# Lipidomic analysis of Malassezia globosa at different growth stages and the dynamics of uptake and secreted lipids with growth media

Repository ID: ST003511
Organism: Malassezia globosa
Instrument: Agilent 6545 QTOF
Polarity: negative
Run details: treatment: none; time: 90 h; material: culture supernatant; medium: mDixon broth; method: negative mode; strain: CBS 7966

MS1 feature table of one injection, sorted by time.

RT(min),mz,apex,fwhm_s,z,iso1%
10.15,177.015,1.3e3,2,-,-
10.16,559.330,1.0e3,18,-,-
10.17,132.923,1.2e3,7,-,-
10.17,148.008,1.1e3,12,-,-
10.18,116.026,9.4e2,6,-,-
10.19,159.022,9.2e2,3,-,-
10.20,104.001,9.3e2,6,-,-
10.20,383.355,1.6e3,5,1,40
10.20,207.010,1.4e3,5,-,-
10.21,202.997,9.5e2,2,-,-
10.24,218.014,9.7e2,4,-,-
10.26,176.020,1.0e3,6,-,-
10.26,983.994,9.9e2,9,-,-
10.27,558.338,1.0e3,3,-,-
10.29,173.011,1.2e3,4,-,-
10.31,102.005,1.0e3,3,-,-
10.32,529.321,9.2e2,4,-,-
10.33,489.320,9.7e2,3,-,-
10.34,231.013,1.5e3,8,-,-
10.34,193.011,9.8e2,5,-,-
10.36,249.022,1.9e3,4,-,-
10.37,161.004,1.2e3,3,-,-
10.37,245.030,1.0e3,4,-,-
10.37,219.049,1.0e3,6,-,-
10.37,461.311,9.5e2,13,-,-
10.39,263.035,1.1e3,7,-,-
10.44,701.586,1.2e3,7,-,-
10.44,235.024,1.2e3,5,-,-
10.49,489.316,1.3e3,24,-,-
10.49,128.999,1.3e3,25,-,-
10.50,805.986,9.8e2,11,-,-
10.51,885.204,1.0e3,8,-,-
10.52,136.862,1.7e3,3,-,-
10.52,159.021,1.1e3,5,-,-
10.53,234.027,1.2e3,20,-,-
10.53,207.010,1.1e3,9,-,-
10.55,557.460,1.0e3,8,-,-
10.55,813.201,1.1e3,7,-,-
10.56,858.191,1.9e3,8,1,72
10.56,811.202,1.5e3,8,-,-
10.57,857.191,2.2e3,10,-,-
10.57,856.193,1.1e3,9,-,-
10.57,160.013,1.0e3,3,-,-
10.58,812.204,1.3e3,9,-,-
10.59,116.026,1.1e3,7,-,-
10.61,245.030,1.2e3,2,-,-
10.63,118.996,1.1e3,2,-,-
10.63,161.004,1.0e3,7,-,-
10.66,230.015,1.1e3,11,-,-
10.68,159.022,9.8e2,9,-,-
10.72,335.012,1.0e3,5,-,-
10.74,104.997,1.5e3,6,-,-
10.77,107.025,1.0e3,2,-,-
10.77,148.008,1.1e3,5,-,-
10.79,235.023,1.1e3,6,-,-
10.80,207.011,1.2e3,5,-,-
10.81,249.021,2.1e3,15,-,-
10.81,125.899,1.6e3,4,-,-
10.81,177.017,1.1e3,12,-,-
10.82,161.005,1.7e3,1,-,-
10.82,109.041,1.1e3,8,-,-
10.82,119.025,9.4e2,13,-,-
10.87,105.017,1.4e3,6,-,-
10.87,159.022,1.1e3,7,-,-
10.87,104.001,9.5e2,9,-,-
10.87,220.028,9.3e2,3,-,-
10.88,223.028,1.3e3,1,-,-
10.88,945.207,1.1e3,5,1,66
10.89,239.060,1.6e3,4,-,-
10.89,517.321,9.5e2,13,-,-
10.91,186.007,2.5e3,4,-,-
10.92,128.999,1.1e3,2,-,-
10.92,116.928,9.7e2,4,-,-
10.93,767.176,1.0e3,7,-,-
10.95,189.022,9.3e2,13,-,-
10.95,206.013,1.4e3,3,-,-
10.96,132.923,1.3e3,3,-,-
10.96,230.013,1.1e3,8,-,-
10.96,714.569,9.6e2,6,-,-
10.97,161.004,1.2e3,7,-,-
10.97,128.998,1.1e3,5,-,-
10.98,245.029,1.2e3,4,-,-
11.01,176.020,1.2e3,3,-,-
11.02,185.010,1.0e3,10,-,-
11.03,220.028,1.2e3,4,-,-
11.03,489.315,1.4e3,18,-,-
11.08,129.003,9.7e2,10,-,-
11.10,517.324,1.0e3,8,-,-
11.12,112.007,1.6e3,2,-,-
11.12,206.013,1.4e3,1,-,-
11.13,489.312,1.6e3,6,-,-
11.14,156.014,1.3e3,11,-,-
11.14,221.024,9.9e2,5,-,-
11.17,279.030,9.3e2,3,-,-
11.18,159.022,1.2e3,22,-,-
11.18,231.012,1.2e3,5,-,-
11.19,247.025,1.5e3,6,-,-
11.20,143.902,2.0e3,3,-,-
11.22,203.034,9.2e2,27,-,-
11.23,235.023,1.3e3,5,-,-
